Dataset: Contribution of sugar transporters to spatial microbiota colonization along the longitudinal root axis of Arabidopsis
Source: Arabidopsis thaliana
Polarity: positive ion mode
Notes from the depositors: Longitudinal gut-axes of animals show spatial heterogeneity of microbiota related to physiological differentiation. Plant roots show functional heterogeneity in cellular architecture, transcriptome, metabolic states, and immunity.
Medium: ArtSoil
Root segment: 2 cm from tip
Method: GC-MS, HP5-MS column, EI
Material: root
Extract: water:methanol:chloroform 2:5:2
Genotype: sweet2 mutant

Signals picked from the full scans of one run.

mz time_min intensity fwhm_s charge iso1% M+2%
99.0 10.92 8.3e3 2 - - -
113.0 10.92 3.6e3 3 - - -
68.0 10.92 2.2e3 2 - - -
207.0 10.93 1.3e4 2 1 24 -
204.1 10.93 1.2e4 2 - - -
132.1 10.93 1.1e4 2 - - -
115.0 10.93 1.1e4 2 - - -
205.0 10.93 9.5e3 2 1 22 -
260.1 10.93 9.5e3 2 1 23 14
151.0 10.93 9.4e3 2 1 17 10
61.0 10.93 7.8e3 2 1 9 14
163.1 10.93 6.4e3 2 1 18 14
70.0 10.93 5.1e3 2 - - -
105.0 10.93 4.6e3 2 - - -
231.1 10.93 4.3e3 2 - - -
130.0 10.93 4.1e3 2 - - -
100.0 10.93 3.7e3 2 - - -
159.0 10.93 3.6e3 2 - - -
87.0 10.93 3.5e3 2 - - -
293.1 10.93 3.3e3 2 1 29 -
104.0 10.93 3.2e3 2 - - -
155.0 10.93 2.9e3 2 - - -
89.0 10.93 2.8e3 2 - - -
185.0 10.93 2.4e3 2 - - -
93.0 10.93 2.3e3 3 - - -
292.1 10.93 2.0e3 2 - - -
119.9 10.93 2.0e3 2 - - -
299.0 10.93 1.8e3 3 - - -
350.1 10.93 6.7e3 2 1 33 15
291.1 10.93 5.9e3 2 - - -
161.0 10.93 4.0e3 2 - - -
157.0 10.93 3.5e3 3 - - -
259.0 10.93 3.4e3 2 - - -
215.0 10.93 2.7e3 2 - - -
83.0 10.93 2.3e3 3 - - -
67.0 10.93 2.2e3 3 - - -
179.0 10.93 2.1e3 2 - - -
142.0 10.93 2.0e3 2 - - -
86.0 10.93 2.0e3 3 - - -
249.0 10.93 1.7e3 2 1 25 -
162.0 10.93 1.9e3 2 - - -
186.0 10.94 1.8e3 2 - - -
84.0 10.94 1.0e4 2 - - -
158.0 10.94 2.1e3 2 - - -
156.0 10.95 1.8e3 3 - - -
141.0 10.95 1.6e3 4 - - -
209.0 10.96 2.2e3 4 1 18 -
243.1 10.96 3.8e3 2 - - -
137.0 10.96 1.9e3 2 1 16 -
244.0 10.96 1.6e3 1 - - -
123.1 10.99 3.4e3 3 - - -
99.1 10.99 6.0e3 3 - - -
109.0 10.99 2.4e3 2 - - -
97.1 11.00 6.5e3 3 - - -
67.0 11.00 2.7e3 4 - - -
95.0 11.00 1.7e3 3 - - -
179.1 11.00 1.7e3 2 - - -
81.0 11.00 2.0e3 2 - - -
86.0 11.02 3.1e3 4 - - -
175.1 11.02 4.7e3 4 - - -
114.0 11.02 1.6e3 3 - - -
200.1 11.02 2.6e3 2 - - -
89.0 11.02 2.2e3 2 - - -
176.0 11.02 2.1e3 4 - - -
161.1 11.03 9.4e3 2 1 20 14
101.0 11.03 7.3e3 2 - - -
146.0 11.03 3.6e3 3 - - -
88.0 11.03 3.5e3 2 - - -
72.0 11.03 2.7e3 2 - - -
87.0 11.03 2.6e3 2 - - -
102.0 11.03 2.0e3 2 - - -
201.0 11.03 1.6e3 2 - - -
112.0 11.03 1.5e3 3 - - -
103.0 11.03 9.1e3 2 - - -
243.1 11.03 8.7e3 1 1 23 -
115.1 11.03 6.9e3 2 - - -
100.0 11.03 6.8e3 2 - - -
128.0 11.03 5.2e3 2 - - -
191.0 11.03 3.0e3 2 - - -
145.0 11.03 2.3e3 2 - - -
111.0 11.03 6.2e3 2 - - -
141.0 11.03 3.8e3 2 - - -
129.0 11.03 2.8e3 2 - - -
172.1 11.03 2.7e3 2 - - -
143.0 11.03 2.7e3 2 - - -
83.0 11.03 2.1e3 4 - - -
185.0 11.03 2.1e3 2 - - -
159.0 11.03 2.0e3 2 - - -
275.1 11.04 2.7e3 2 1 28 11
217.0 11.04 1.6e3 2 - - -
227.1 11.05 2.5e3 4 - - -
221.1 11.06 2.5e3 2 - - -
142.1 11.06 1.8e3 2 - - -
341.0 11.06 1.6e3 2 1 30 -
171.1 11.10 1.0e4 2 - - -
297.1 11.10 1.9e3 1 1 23 -
254.0 11.10 1.8e3 2 - - -
172.0 11.11 4.1e3 2 - - -
146.1 11.11 2.8e3 2 - - -
96.1 11.11 1.1e4 2 - - -
132.0 11.11 8.4e3 2 - - -
95.0 11.11 6.6e3 2 - - -
70.1 11.11 6.3e3 2 - - -
71.0 11.11 5.6e3 2 - - -
87.0 11.11 5.1e3 2 - - -
61.0 11.11 3.7e3 2 - - -
82.1 11.11 2.6e3 2 - - -
89.0 11.11 2.4e3 3 - - -
228.1 11.11 2.1e3 2 - - -
174.1 11.11 1.8e3 2 - - -
109.1 11.11 1.3e4 2 - - -
113.1 11.11 9.3e3 2 1 14 -
72.1 11.11 8.9e3 2 - - -
201.1 11.11 8.1e3 2 1 17 11
173.1 11.11 7.9e3 2 - - -
121.1 11.11 6.8e3 2 1 10 21
214.1 11.11 6.5e3 2 - - -
116.0 11.11 5.3e3 2 - - -
185.1 11.11 4.1e3 2 - - -
115.1 11.11 4.0e3 2 - - -
137.0 11.11 3.7e3 2 - - -
130.0 11.11 3.7e3 2 - - -
101.0 11.11 3.5e3 2 - - -
67.0 11.11 3.3e3 2 - - -
81.0 11.11 3.1e3 2 - - -
93.0 11.11 2.7e3 2 - - -
227.1 11.11 2.3e3 2 - - -
142.0 11.11 2.3e3 3 - - -
105.0 11.11 2.1e3 3 - - -
91.0 11.11 2.0e3 3 - - -
100.0 11.11 1.9e3 3 - - -
199.0 11.11 1.8e3 1 - - -
68.1 11.11 1.5e3 2 - - -
110.1 11.12 2.5e3 2 - - -
107.0 11.12 1.8e3 2 - - -
198.0 11.12 1.8e3 2 - - -
244.1 11.13 3.1e3 2 - - -
268.0 11.15 1.6e3 2 - - -
267.0 11.16 2.9e3 2 - - -
349.1 11.16 2.7e3 2 1 19 -
369.1 11.16 2.8e3 2 1 27 -
217.1 11.17 2.1e3 2 - - -
205.0 11.17 1.8e3 2 - - -
221.1 11.19 2.2e3 3 - - -
114.0 11.20 3.1e3 2 - - -
306.1 11.20 1.6e3 1 - - -
176.1 11.23 8.1e3 2 1 20 14
128.0 11.23 4.2e3 3 - - -
348.1 11.23 3.2e3 1 - - -
207.9 11.23 1.8e3 3 - - -
317.1 11.23 1.6e3 2 - - -
205.0 11.24 3.7e3 2 - - -
262.1 11.24 1.8e3 2 - - -
306.1 11.25 1.4e4 2 1 29 15
216.1 11.25 1.2e4 2 - - -
292.1 11.25 9.0e3 2 1 31 14
189.1 11.25 8.8e3 2 - - -
334.1 11.25 8.5e3 2 1 36 17
163.1 11.25 6.9e3 2 1 20 16
70.0 11.25 6.4e3 3 - - -
132.0 11.25 5.8e3 3 - - -
349.1 11.25 5.2e3 2 1 31 16
190.1 11.25 5.2e3 2 - - -
245.0 11.25 4.7e3 2 - - -
160.0 11.25 3.8e3 2 - - -
221.0 11.25 3.7e3 2 - - -
191.0 11.25 2.9e3 2 - - -
116.0 11.25 2.8e3 4 - - -
98.0 11.25 2.7e3 3 - - -
144.0 11.25 2.6e3 2 - - -
246.0 11.25 1.8e3 2 - - -
130.0 11.25 6.8e3 4 - - -
172.1 11.25 6.6e3 2 - - -
142.0 11.25 6.4e3 3 - - -
103.0 11.25 5.3e3 4 - - -
115.0 11.25 5.2e3 3 - - -
244.0 11.25 4.3e3 2 - - -
143.0 11.25 3.4e3 3 - - -
206.0 11.25 1.8e3 1 - - -
134.0 11.25 4.2e3 3 - - -
131.0 11.26 1.4e4 4 - - -
114.0 11.26 2.3e3 4 - - -
135.0 11.26 2.3e3 4 - - -
105.0 11.26 2.0e3 4 - - -
72.1 11.27 1.1e4 3 - - -
66.0 11.27 8.0e3 3 - - -
154.0 11.27 7.7e3 2 - - -
214.1 11.27 7.6e3 2 - - -
228.1 11.27 6.1e3 2 - - -
112.0 11.27 4.9e3 2 - - -
141.0 11.27 4.1e3 2 - - -
67.0 11.27 3.8e3 3 - - -
71.0 11.27 3.4e3 3 - - -
99.0 11.27 3.3e3 3 - - -
87.0 11.27 2.5e3 3 - - -
229.1 11.27 2.3e3 2 - - -
170.0 11.27 2.3e3 3 - - -
140.0 11.27 1.3e4 2 - - -
273.1 11.27 5.5e3 2 1 28 13
86.0 11.27 5.2e3 3 - - -
215.0 11.27 2.1e3 2 - - -
85.0 11.27 5.2e3 3 - - -
113.0 11.27 3.5e3 2 - - -
107.5 11.27 3.0e3 2 - - -
80.0 11.27 3.0e3 3 - - -
139.0 11.27 1.6e3 3 - - -
129.0 11.28 5.2e3 4 - - -
82.0 11.28 4.8e3 2 - - -
93.7 11.28 4.8e3 2 - - -
238.0 11.28 2.7e3 2 - - -
81.0 11.28 2.0e3 3 - - -
68.0 11.28 1.7e3 3 - - -
96.1 11.28 1.4e4 2 - - -
61.0 11.28 1.3e4 2 - - -
237.1 11.28 5.4e3 2 - - -
83.1 11.28 5.0e3 3 - - -
283.1 11.28 4.0e3 2 1 28 15
97.1 11.28 3.7e3 2 - - -
124.0 11.28 3.2e3 2 - - -
110.0 11.28 2.8e3 2 - - -
222.0 11.28 2.6e3 2 - - -
95.0 11.28 2.6e3 2 - - -
254.0 11.28 2.1e3 2 - - -
171.1 11.28 6.0e3 2 - - -
61.9 11.28 1.7e3 2 - - -
186.0 11.28 1.0e4 2 1 17 -
276.1 11.28 9.8e3 2 1 25 13
248.1 11.28 3.6e3 1 1 29 24
176.1 11.28 3.6e3 2 - - -
173.1 11.28 3.4e3 2 - - -
201.0 11.28 2.8e3 2 - - -
145.0 11.28 2.1e3 3 - - -
297.1 11.29 2.1e3 1 1 26 -
224.0 11.29 1.8e3 2 - - -
221.0 11.32 1.7e3 2 - - -
305.1 11.33 1.0e4 2 - - -
216.0 11.33 5.5e3 2 - - -
247.1 11.33 2.6e3 2 - - -
86.0 11.33 6.3e3 2 - - -
306.1 11.33 4.5e3 2 1 25 10
246.1 11.33 4.5e3 2 - - -
143.0 11.33 4.4e3 2 - - -
142.0 11.33 4.0e3 2 - - -
172.0 11.33 4.0e3 2 - - -
144.1 11.33 2.4e3 2 - - -
214.0 11.33 1.9e3 2 - - -
71.0 11.34 3.1e3 5 - - -
87.0 11.38 3.9e3 2 - - -
144.0 11.38 2.8e3 2 - - -
252.0 11.38 1.8e3 2 - - -
115.1 11.39 1.3e4 2 - - -
85.0 11.39 4.2e3 2 - - -
129.0 11.39 3.8e3 2 - - -
116.0 11.39 3.4e3 2 - - -
110.0 11.39 2.0e3 2 - - -
111.1 11.39 1.5e4 2 1 16 28
139.1 11.39 1.3e4 2 1 17 23
143.0 11.39 1.2e4 2 - - -
109.1 11.39 9.8e3 2 - - -
216.1 11.39 9.7e3 2 - - -
132.0 11.39 8.9e3 2 - - -
215.1 11.39 5.8e3 2 - - -
217.1 11.39 5.1e3 2 1 23 -
96.0 11.39 4.6e3 2 - - -
201.1 11.39 4.1e3 2 1 22 -
95.1 11.39 4.0e3 2 - - -
185.0 11.39 2.4e3 2 - - -
228.1 11.39 2.2e3 2 - - -
121.0 11.39 2.1e3 2 - - -
145.0 11.39 2.1e3 2 - - -
82.1 11.39 1.6e3 2 - - -
72.0 11.39 3.9e3 2 - - -
61.0 11.39 2.2e3 3 - - -
199.0 11.39 1.7e3 2 - - -
100.0 11.40 3.5e3 2 - - -
171.0 11.40 5.5e3 2 - - -
329.0 11.40 1.5e3 2 1 34 -
255.0 11.41 1.6e3 2 - - -
257.1 11.42 2.2e3 6 - - -
66.0 11.43 7.9e3 166 - - -
330.1 11.45 4.7e3 1 - - -
331.1 11.45 2.5e3 2 1 35 14
329.1 11.45 2.1e3 2 - - -
175.1 11.46 2.6e3 2 - - -
221.0 11.46 2.6e3 2 - - -
107.0 11.46 1.9e3 5 - - -
135.0 11.46 1.6e3 3 - - -
128.0 11.46 2.3e3 4 - - -
151.0 11.46 1.9e3 2 - - -
205.0 11.46 1.9e3 2 - - -
191.0 11.46 3.3e3 2 - - -
247.1 11.46 3.1e3 2 1 27 23
91.0 11.47 2.6e3 3 - - -
81.0 11.47 1.8e3 3 - - -
243.1 11.47 2.0e3 2 - - -
120.0 11.48 2.1e3 2 - - -
327.1 11.51 3.6e3 1 1 32 18
211.0 11.51 2.6e3 2 1 18 21
232.1 11.52 2.7e3 2 - - -
142.1 11.52 1.8e3 2 - - -
221.0 11.53 2.7e3 2 - - -
292.1 11.53 1.3e4 2 1 31 15
205.1 11.53 6.6e3 2 1 21 -
220.1 11.53 6.1e3 2 - - -
117.0 11.53 5.3e3 3 - - -
102.0 11.54 2.1e3 3 - - -
143.0 11.54 2.0e3 3 - - -
201.1 11.54 1.8e3 2 - - -
217.1 11.54 4.8e3 2 - - -
129.0 11.54 2.5e3 2 - - -
83.1 11.54 5.3e3 2 - - -
231.1 11.55 3.7e3 2 - - -
317.1 11.55 2.0e3 2 - - -
191.0 11.55 4.0e3 2 1 21 -
220.1 11.60 9.9e3 2 - - -
218.1 11.60 8.2e3 2 - - -
101.0 11.60 2.1e3 2 - - -
97.0 11.61 4.5e3 2 - - -
89.0 11.61 2.4e3 2 - - -
111.1 11.61 2.2e3 2 - - -
207.0 11.63 7.2e3 2 1 23 18
295.1 11.63 4.7e3 1 1 27 20
341.0 11.63 3.4e3 2 - - -
355.0 11.63 3.0e3 1 1 34 27
281.0 11.63 2.3e3 2 - - -
267.0 11.63 1.8e3 3 - - -
219.1 11.64 4.2e3 2 - - -
83.1 11.66 4.0e3 2 - - -
159.0 11.66 2.8e3 2 - - -
215.1 11.66 2.2e3 2 - - -
217.1 11.69 7.9e3 2 - - -
244.1 11.69 3.4e3 1 - - -
243.1 11.69 2.2e3 2 - - -
292.1 11.69 5.5e3 2 1 32 17
220.0 11.69 2.9e3 2 - - -
218.0 11.69 2.3e3 2 - - -
205.0 11.69 3.1e3 2 1 25 -
204.0 11.71 3.4e3 2 - - -
383.2 11.73 4.0e3 2 1 29 15
83.0 11.73 2.7e3 3 - - -
201.0 11.73 2.1e3 2 - - -
169.1 11.74 8.1e3 2 - - -
126.0 11.74 6.8e3 4 - - -
170.0 11.74 1.8e3 3 - - -
143.0 11.74 1.6e3 2 - - -
237.1 11.75 2.5e3 1 - - -
157.0 11.75 1.5e3 4 - - -
198.0 11.75 5.2e3 2 1 23 -
304.1 11.75 2.3e3 2 - - -
247.1 11.75 1.6e3 2 1 26 -
129.0 11.76 3.5e3 2 - - -
156.0 11.76 4.2e3 3 - - -
100.0 11.76 2.4e3 5 - - -
89.0 11.76 2.1e3 6 - - -
229.0 11.76 2.0e3 2 - - -
186.0 11.76 1.9e3 2 - - -
288.1 11.76 2.7e3 2 - - -
202.0 11.76 1.7e3 3 - - -
185.0 11.77 1.9e3 3 - - -
244.0 11.78 1.8e3 3 - - -
243.0 11.78 2.4e3 2 - - -
224.0 11.79 3.5e3 2 - - -
70.1 11.79 5.0e3 3 - - -
110.0 11.79 4.7e3 2 - - -
184.0 11.79 3.8e3 2 - - -
130.0 11.79 7.3e3 3 - - -
205.0 11.80 1.7e3 3 - - -
92.0 11.80 1.6e3 2 - - -
132.0 11.80 7.3e3 2 - - -
103.0 11.80 6.7e3 2 - - -
104.0 11.80 4.2e3 2 - - -
102.0 11.80 3.4e3 2 - - -
250.1 11.81 9.7e3 2 1 25 11
91.0 11.81 8.3e3 2 - - -
84.0 11.81 8.2e3 2 - - -
105.1 11.81 7.2e3 2 - - -
146.1 11.81 6.8e3 3 - - -
144.0 11.81 2.6e3 2 - - -
159.0 11.81 2.1e3 2 - - -
106.0 11.81 2.1e3 10 - - -
114.0 11.81 2.0e3 2 - - -
65.0 11.81 1.6e3 2 - - -
116.0 11.81 2.7e3 2 - - -
118.0 11.81 2.3e3 2 - - -
173.0 11.81 1.9e3 2 - - -
117.0 11.81 6.0e3 3 - - -
83.1 11.82 2.6e3 2 - - -
153.0 11.82 3.1e3 2 - - -
187.1 11.82 1.7e3 2 - - -
227.1 11.82 1.8e3 2 - - -
329.1 11.87 1.6e3 1 1 22 -
71.1 11.88 5.9e3 2 - - -
85.1 11.89 4.4e3 2 - - -
99.1 11.89 1.6e3 2 - - -
159.1 11.93 1.5e4 2 1 17 9
221.0 11.93 2.7e3 3 - - -
116.0 11.93 8.8e3 2 - - -
130.0 11.93 6.2e3 2 - - -
157.0 11.93 2.7e3 3 - - -
89.0 11.93 1.7e3 4 - - -
